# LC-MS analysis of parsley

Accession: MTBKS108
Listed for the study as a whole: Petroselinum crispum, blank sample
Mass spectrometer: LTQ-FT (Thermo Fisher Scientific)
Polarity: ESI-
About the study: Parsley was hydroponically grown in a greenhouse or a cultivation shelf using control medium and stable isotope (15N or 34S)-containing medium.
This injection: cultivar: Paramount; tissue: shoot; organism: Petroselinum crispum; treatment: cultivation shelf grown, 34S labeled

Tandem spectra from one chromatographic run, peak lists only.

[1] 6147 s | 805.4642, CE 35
(474.2331,25) | (758.4720,1000) | (759.4559,134) | (776.3705,30)

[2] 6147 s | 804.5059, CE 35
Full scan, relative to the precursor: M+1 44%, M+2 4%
(474.1973,30) | (758.4510,1000) | (759.4629,429) | (776.2144,41)

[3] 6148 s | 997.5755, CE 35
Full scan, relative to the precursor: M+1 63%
(449.5248,65) | (479.8252,50) | (498.1341,130) | (522.4636,38) | (551.4018,35) | (565.4031,86) | (581.2817,30) | (605.3007,35) | (664.6628,67) | (677.8168,89) | (688.6857,39) | (695.4785,31) | (786.6621,220) | (790.8611,111) | (799.5062,43) | (824.8727,141) | (826.4891,77) | (850.9899,43) | (875.1090,113) | (893.5823,172) | (911.8119,92) | (915.6581,293) | (924.8400,104) | (932.8601,52) | (935.3732,198) | (937.7335,87) | (938.6388,116) | (951.1382,179) | (953.3387,494) | (953.9480,164) | (954.7386,67) | (960.4418,204) | (978.6554,649) | (979.7368,517) | (980.6570,1000)

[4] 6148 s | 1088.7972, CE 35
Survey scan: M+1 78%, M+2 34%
(521.8672,56) | (608.0144,22) | (712.7645,23) | (713.7920,78) | (758.1584,33) | (760.6719,67) | (791.6336,24) | (803.7961,35) | (836.9049,26) | (914.4944,33) | (966.1682,26) | (1030.2057,40) | (1041.5906,26) | (1044.7085,1000) | (1073.2653,220)

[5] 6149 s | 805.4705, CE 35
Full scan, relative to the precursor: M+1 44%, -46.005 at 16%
(474.1505,29) | (758.4462,1000) | (759.4460,287) | (776.3564,35)

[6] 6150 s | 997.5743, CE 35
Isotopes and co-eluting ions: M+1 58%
(308.2322,70) | (439.3570,39) | (458.3540,39) | (487.4057,39) | (610.5409,57) | (611.2322,165) | (620.8498,61) | (666.4535,48) | (685.4323,94) | (689.3388,45) | (711.6227,115) | (725.2387,80) | (738.0023,60) | (749.7495,38) | (753.3116,73) | (759.6587,50) | (769.4204,97) | (772.0175,47) | (801.0493,72) | (870.6307,54) | (880.7532,138) | (895.9462,47) | (921.2952,104) | (932.8204,65) | (935.6516,78) | (943.4130,66) | (945.1733,91) | (951.4972,334) | (952.5837,74) | (953.4139,64) | (959.1827,55) | (964.9249,80) | (965.5542,95) | (978.6064,321) | (979.7584,784) | (980.6301,1000)

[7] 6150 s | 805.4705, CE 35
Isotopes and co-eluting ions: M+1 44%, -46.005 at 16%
(758.8456,161) | (759.4687,775) | (760.4478,1000) | (776.9911,46) | (777.8161,45) | (787.8555,61) | (788.5684,41)

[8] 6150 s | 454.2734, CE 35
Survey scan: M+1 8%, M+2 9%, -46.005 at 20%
(407.3393,144) | (408.3360,1000) | (435.4382,47) | (436.2219,44)

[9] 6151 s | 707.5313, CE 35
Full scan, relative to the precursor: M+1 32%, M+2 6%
(228.0688,44) | (281.2031,53) | (290.0986,47) | (299.3451,960) | (393.7919,63) | (426.3783,55) | (427.0658,89) | (467.4412,48) | (485.1884,63) | (501.0286,76) | (505.7481,70) | (529.2675,92) | (530.2881,63) | (538.2927,52) | (571.3859,84) | (577.7371,52) | (579.9605,50) | (588.8167,97) | (591.6033,74) | (606.5001,109) | (627.5693,150) | (633.5743,188) | (644.6838,739) | (645.6439,298) | (647.0654,109) | (647.8721,350) | (653.2855,302) | (654.0186,60) | (661.5534,144) | (662.7509,252) | (663.5994,305) | (671.3235,148) | (680.6070,55) | (688.7874,1000) | (689.7297,853) | (690.6284,159)

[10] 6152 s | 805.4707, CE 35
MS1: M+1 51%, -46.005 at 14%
(474.3472,22) | (758.4544,1000) | (759.4401,348) | (775.9146,26)

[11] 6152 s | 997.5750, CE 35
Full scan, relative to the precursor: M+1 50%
(505.5807,63) | (519.2058,45) | (521.7229,67) | (544.1262,288) | (545.7306,42) | (571.8536,41) | (575.2371,130) | (611.6859,63) | (638.5784,95) | (643.9084,59) | (714.5518,70) | (728.1819,47) | (760.7234,78) | (769.5106,64) | (827.4803,100) | (831.3130,82) | (833.5771,339) | (836.4436,55) | (858.3280,105) | (861.4868,157) | (897.1656,64) | (906.0383,54) | (907.8486,69) | (932.6064,224) | (935.8414,233) | (950.7625,447) | (951.5513,223) | (953.7642,157) | (957.6348,61) | (958.9192,181) | (961.9641,47) | (964.1709,95) | (978.9451,978) | (979.7480,550) | (980.5919,1000) | (982.9031,61)

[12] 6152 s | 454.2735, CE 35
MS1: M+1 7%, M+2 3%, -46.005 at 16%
(407.3479,103) | (408.3399,1000) | (435.2523,28) | (436.2200,49)

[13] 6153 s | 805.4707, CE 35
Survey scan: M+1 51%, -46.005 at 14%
(747.6097,21) | (758.9184,122) | (759.5220,1000) | (760.4372,717) | (761.2123,35) | (777.3138,31) | (778.3228,44) | (787.9992,67) | (788.9145,21)

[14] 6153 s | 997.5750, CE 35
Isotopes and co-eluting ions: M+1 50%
(457.5363,21) | (473.8161,45) | (522.7105,21) | (616.4137,73) | (622.2120,24) | (647.2206,30) | (659.4163,29) | (668.6444,55) | (673.4503,47) | (717.2911,24) | (742.2377,24) | (805.2617,24) | (813.6747,22) | (822.0221,28) | (828.4863,22) | (847.2755,22) | (850.5957,32) | (858.2875,26) | (935.5221,54) | (950.5358,35) | (951.3032,392) | (952.5748,142) | (953.6130,33) | (954.6360,62) | (955.3137,60) | (979.5959,211) | (980.5957,1000) | (981.6888,314)

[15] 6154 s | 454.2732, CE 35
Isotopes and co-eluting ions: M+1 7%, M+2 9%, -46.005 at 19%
(408.2278,1000) | (435.3567,35) | (436.2698,51)

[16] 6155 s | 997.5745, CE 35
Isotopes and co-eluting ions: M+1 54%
(422.1094,38) | (668.3602,56) | (669.5278,27) | (692.4917,36) | (816.5146,22) | (950.9249,26) | (952.5291,31) | (954.1797,65) | (954.9896,32) | (971.3962,33) | (980.5725,1000) | (981.7451,101)

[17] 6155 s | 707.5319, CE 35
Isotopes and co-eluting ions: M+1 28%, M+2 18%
(260.8906,31) | (272.2584,32) | (407.2763,63) | (452.3490,27) | (467.2896,32) | (477.5601,39) | (481.2828,38) | (515.1882,46) | (517.4428,48) | (545.4802,34) | (551.6616,55) | (557.6271,68) | (569.1323,49) | (573.4834,91) | (579.6241,118) | (582.9586,34) | (604.9836,65) | (605.9308,33) | (618.0981,42) | (630.6509,35) | (634.0876,30) | (634.9380,34) | (643.3984,63) | (644.9216,203) | (645.8244,59) | (647.8122,75) | (649.8130,28) | (653.5179,624) | (661.4045,256) | (663.6424,234) | (669.5030,33) | (675.8859,30) | (677.6451,27) | (688.8326,1000) | (689.7075,800) | (690.5104,95)

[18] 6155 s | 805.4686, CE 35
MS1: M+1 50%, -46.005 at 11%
(554.3812,20) | (713.7407,21) | (759.4413,1000) | (760.4302,643) | (777.2466,25) | (787.6916,39) | (788.5980,44)

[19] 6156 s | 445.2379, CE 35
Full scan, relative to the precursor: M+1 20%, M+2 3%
(187.0416,65) | (206.9336,39) | (263.1577,54) | (275.1088,183) | (303.7385,42) | (317.1257,128) | (327.1529,61) | (333.0619,99) | (350.0349,71) | (355.3422,70) | (356.3755,45) | (358.4178,65) | (371.2381,43) | (381.0438,1000) | (383.2841,145) | (387.0928,41) | (389.3750,238) | (390.6988,108) | (399.1068,63) | (400.3292,107) | (401.4363,271) | (407.3158,328) | (409.4978,154) | (412.3806,42) | (413.4729,40) | (416.7715,68) | (417.4428,186) | (426.4326,182) | (427.4501,346) | (429.3859,146) | (431.3553,82) | (437.2129,76) | (438.4445,78) | (439.3759,43) | (440.3581,54) | (441.5008,117)

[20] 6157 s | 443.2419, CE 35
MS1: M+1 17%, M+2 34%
(241.2562,190) | (261.0585,89) | (263.1805,55) | (270.2610,79) | (301.3592,95) | (303.1071,68) | (312.3880,59) | (332.9999,71) | (335.3447,133) | (336.8987,52) | (338.8252,107) | (345.1963,48) | (353.2739,136) | (359.2411,64) | (361.3712,49) | (371.6913,298) | (378.0987,73) | (380.3954,214) | (387.4126,1000) | (389.2962,571) | (394.7254,155) | (397.1043,139) | (398.2830,382) | (399.4328,826) | (407.3400,861) | (409.4770,150) | (411.6588,59) | (413.2436,54) | (415.3521,313) | (416.2469,136) | (424.2284,397) | (425.3427,982) | (428.5068,68) | (437.4358,87) | (439.2221,79) | (441.3759,74)

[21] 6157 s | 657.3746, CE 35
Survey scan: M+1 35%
(613.4866,1000)

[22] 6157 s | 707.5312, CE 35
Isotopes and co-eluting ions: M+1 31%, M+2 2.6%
(228.2770,32) | (267.0353,52) | (268.8658,77) | (297.2054,34) | (299.3331,1000) | (411.4901,132) | (447.2617,30) | (474.9156,33) | (497.3348,62) | (523.1910,58) | (540.3672,41) | (552.3995,44) | (591.8403,49) | (593.4565,39) | (619.7301,59) | (625.3270,35) | (629.0753,64) | (632.4644,65) | (633.7590,90) | (642.9591,42) | (644.9232,429) | (645.8323,122) | (647.6430,304) | (648.3355,38) | (653.5422,622) | (657.3820,92) | (660.5113,50) | (661.5206,123) | (663.0955,83) | (663.8708,138) | (669.5703,64) | (671.7237,90) | (680.0731,65) | (680.8014,58) | (689.0065,563) | (689.8326,575)

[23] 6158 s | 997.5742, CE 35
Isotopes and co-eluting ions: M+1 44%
(608.5129,25) | (668.4260,129) | (951.5221,21) | (952.4905,41) | (979.7583,156) | (980.6577,1000) | (981.7656,245)

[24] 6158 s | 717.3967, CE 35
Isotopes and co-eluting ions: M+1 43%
(247.1406,72) | (257.1686,56) | (285.1669,115) | (289.0916,62) | (299.1674,44) | (301.2043,124) | (307.1431,53) | (311.2452,90) | (327.1815,39) | (332.2048,41) | (333.0923,103) | (343.2018,160) | (351.2095,325) | (361.1650,265) | (387.1273,201) | (461.2800,61) | (462.3898,81) | (463.3986,78) | (597.5877,179) | (613.5557,77) | (623.5292,189) | (624.4873,109) | (641.3285,80) | (655.4799,451) | (656.5087,90) | (657.5981,171) | (670.6379,71) | (671.4177,45) | (673.5186,1000) | (674.5046,80) | (684.6722,41) | (687.5225,48) | (698.8602,50) | (699.5391,690) | (700.8235,140) | (715.6113,98)

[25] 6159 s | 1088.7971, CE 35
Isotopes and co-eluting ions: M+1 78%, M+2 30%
(712.6012,108) | (713.7054,29) | (758.3701,365) | (759.6340,77) | (1042.6578,1000) | (1043.6790,390)

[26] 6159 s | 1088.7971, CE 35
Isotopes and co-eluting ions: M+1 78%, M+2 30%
(464.0625,28) | (599.1085,21) | (643.1844,31) | (713.7074,51) | (758.5703,79) | (759.7579,117) | (760.5938,123) | (889.3701,25) | (1025.6595,58) | (1043.6573,173) | (1044.7517,1000) | (1046.7780,35) | (1054.7821,39) | (1055.9360,54) | (1058.0786,27) | (1074.0071,55)

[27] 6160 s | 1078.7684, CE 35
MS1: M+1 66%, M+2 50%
(748.5436,161) | (749.5646,300) | (750.5766,1000)

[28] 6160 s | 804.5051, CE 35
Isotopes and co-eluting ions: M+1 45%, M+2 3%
(474.3549,25) | (758.7698,70) | (759.6308,818) | (760.5078,1000) | (777.9966,40) | (787.9183,44) | (788.7534,43)

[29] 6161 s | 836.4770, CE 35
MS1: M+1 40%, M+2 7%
(790.4688,1000) | (818.5030,33)

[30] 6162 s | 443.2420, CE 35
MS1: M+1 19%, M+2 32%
(237.2882,42) | (261.0894,62) | (269.2809,91) | (279.2814,50) | (293.0660,119) | (297.2042,123) | (305.0773,61) | (314.6666,42) | (331.2769,75) | (335.2180,170) | (345.3848,47) | (348.6583,111) | (353.3968,180) | (355.3959,65) | (371.4454,166) | (378.1666,43) | (384.2570,57) | (387.3719,529) | (388.3546,117) | (389.3394,193) | (396.2465,116) | (397.1855,75) | (398.3308,159) | (399.3596,401) | (402.3871,52) | (406.7693,240) | (407.4268,1000) | (414.4022,38) | (416.4350,64) | (424.3223,197) | (425.3949,500) | (426.1720,104) | (428.3194,141) | (435.0161,62) | (436.3356,89) | (437.3344,89)

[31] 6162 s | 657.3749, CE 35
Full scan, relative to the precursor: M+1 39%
(613.5146,1000)

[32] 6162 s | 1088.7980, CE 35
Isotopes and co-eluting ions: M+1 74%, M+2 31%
(371.2657,26) | (712.2584,106) | (713.7719,30) | (745.4930,29) | (758.3474,174) | (759.4688,126) | (779.0997,28) | (794.5346,40) | (867.3898,46) | (875.8593,21) | (877.4240,30) | (936.8345,44) | (995.3535,21) | (1042.7227,310) | (1043.6815,1000) | (1052.9961,72) | (1054.2559,34) | (1068.9271,49) | (1071.5820,116) | (1072.6401,25)

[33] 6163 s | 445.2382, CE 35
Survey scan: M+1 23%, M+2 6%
(136.0078,38) | (144.8936,38) | (187.9415,36) | (207.1266,49) | (208.9610,39) | (220.8344,83) | (239.2619,42) | (260.9951,68) | (300.9740,22) | (311.2200,45) | (345.2491,39) | (351.4024,32) | (354.1074,55) | (357.3421,41) | (360.1374,34) | (361.2587,76) | (371.2945,76) | (381.0591,1000) | (383.1180,60) | (399.2773,191) | (400.4232,246) | (401.1732,392) | (401.8465,84) | (402.7119,62) | (403.4151,30) | (407.3839,329) | (417.3417,111) | (418.2128,46) | (426.4136,171) | (427.5190,278) | (428.4637,41) | (429.4808,156) | (430.5088,201) | (439.3964,210) | (440.7020,67) | (441.4659,22)

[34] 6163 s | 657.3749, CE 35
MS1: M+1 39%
(613.6439,562) | (614.5128,1000) | (640.4653,26)

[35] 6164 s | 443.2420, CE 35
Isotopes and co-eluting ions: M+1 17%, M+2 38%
(200.0542,88) | (211.1042,190) | (215.1757,131) | (225.0208,123) | (245.3069,120) | (285.1291,65) | (286.1233,98) | (305.2665,103) | (315.1057,125) | (324.2374,94) | (328.1471,109) | (339.3810,71) | (341.2339,119) | (342.3144,69) | (353.0562,206) | (357.1457,204) | (368.3728,241) | (371.1465,207) | (373.4283,82) | (380.7692,427) | (387.2620,1000) | (389.4651,299) | (394.3849,106) | (395.8263,209) | (398.4410,712) | (399.4006,889) | (400.3563,267) | (403.1683,174) | (415.3278,415) | (424.3004,234) | (425.5113,996) | (428.4798,202) | (433.0833,64) | (434.5248,168) | (436.2482,72) | (437.3117,186)

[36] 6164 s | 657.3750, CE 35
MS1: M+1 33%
(613.5703,1000)

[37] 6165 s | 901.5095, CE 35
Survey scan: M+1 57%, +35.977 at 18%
(737.6380,103) | (755.5819,1000) | (827.5024,25)

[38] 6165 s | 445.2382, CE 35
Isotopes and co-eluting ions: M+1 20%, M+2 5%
(191.1912,217) | (196.9680,58) | (276.1797,282) | (291.0423,143) | (302.9938,126) | (305.1149,91) | (318.2581,55) | (328.3717,96) | (333.1601,75) | (335.3359,127) | (346.2696,62) | (354.3565,84) | (373.3880,95) | (377.8709,67) | (381.1456,957) | (382.1012,150) | (383.4016,143) | (385.2495,153) | (387.2686,55) | (388.4170,159) | (389.3367,128) | (399.4345,492) | (400.4513,826) | (401.3586,1000) | (407.1815,334) | (408.3914,256) | (409.4035,252) | (418.2398,115) | (423.3995,82) | (426.3296,324) | (427.3783,457) | (429.3615,59) | (437.3590,427) | (438.4624,56) | (439.3068,566) | (441.6717,59)

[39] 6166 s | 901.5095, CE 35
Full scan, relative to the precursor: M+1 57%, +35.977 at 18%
(737.5406,107) | (738.7128,50) | (755.5922,1000) | (756.6385,475) | (827.5818,28)

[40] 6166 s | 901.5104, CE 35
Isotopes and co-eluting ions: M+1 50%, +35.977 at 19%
(737.6473,89) | (755.5561,1000) | (827.5190,24)
